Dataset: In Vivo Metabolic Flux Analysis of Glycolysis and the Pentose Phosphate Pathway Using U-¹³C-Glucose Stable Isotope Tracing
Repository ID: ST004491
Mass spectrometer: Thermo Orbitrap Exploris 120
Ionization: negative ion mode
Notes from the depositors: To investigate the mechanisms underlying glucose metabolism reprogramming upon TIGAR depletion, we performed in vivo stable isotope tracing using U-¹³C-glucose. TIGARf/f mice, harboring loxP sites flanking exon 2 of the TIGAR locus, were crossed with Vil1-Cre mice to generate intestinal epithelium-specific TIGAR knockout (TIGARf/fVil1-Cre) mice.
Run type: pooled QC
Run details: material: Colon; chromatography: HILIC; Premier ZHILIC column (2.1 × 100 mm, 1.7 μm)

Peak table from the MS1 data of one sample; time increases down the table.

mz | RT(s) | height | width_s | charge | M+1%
613.160 | 312 | 2.2e6 | 3 | 1 | 25
201.071 | 312 | 1.0e6 | 4 | - | -
637.151 | 312 | 3.6e5 | 3 | - | -
231.045 | 312 | 3.5e5 | 3 | - | -
407.998 | 312 | 2.6e5 | 3 | - | -
669.080 | 313 | 1.8e6 | 3 | - | -
177.034 | 313 | 1.6e6 | 3 | - | -
72.571 | 313 | 1.0e6 | 1 | - | -
179.046 | 313 | 7.1e5 | 3 | - | -
197.057 | 313 | 4.0e5 | 3 | - | -
242.078 | 313 | 3.1e5 | 2 | - | -
982.205 | 313 | 2.9e5 | 3 | - | -
487.148 | 313 | 2.8e5 | 4 | - | -
160.007 | 313 | 2.0e6 | 2 | - | -
143.046 | 313 | 1.9e6 | 3 | 1 | 6
147.030 | 313 | 1.3e6 | 6 | - | -
210.088 | 313 | 1.1e6 | 3 | 1 | 12
76.520 | 313 | 8.4e5 | 3 | - | -
305.716 | 313 | 3.1e5 | 2 | 3 | 75
209.030 | 313 | 2.9e5 | 3 | - | -
249.062 | 313 | 2.6e5 | 3 | - | -
361.996 | 313 | 2.1e6 | 4 | - | -
203.087 | 313 | 1.7e6 | 3 | - | -
129.019 | 313 | 1.6e6 | 7 | 1 | 12
111.009 | 313 | 1.6e6 | 4 | 1 | 9
232.954 | 313 | 4.2e5 | 5 | - | -
88.040 | 313 | 3.8e5 | 6 | - | -
1017.141 | 313 | 3.6e5 | 2 | - | -
676.125 | 313 | 2.7e5 | 4 | - | -
574.156 | 313 | 1.1e6 | 3 | 1 | 25
413.081 | 313 | 7.0e5 | 5 | - | -
407.003 | 313 | 6.8e5 | 6 | - | -
404.007 | 313 | 3.5e5 | 4 | - | -
535.152 | 313 | 3.4e5 | 3 | - | -
366.997 | 313 | 2.7e5 | 6 | - | -
72.571 | 314 | 1.8e6 | 2 | - | -
134.047 | 314 | 9.6e5 | 2 | - | -
424.033 | 314 | 4.1e5 | 1 | - | -
72.683 | 314 | 3.8e5 | 2 | - | -
255.072 | 314 | 3.2e5 | 6 | - | -
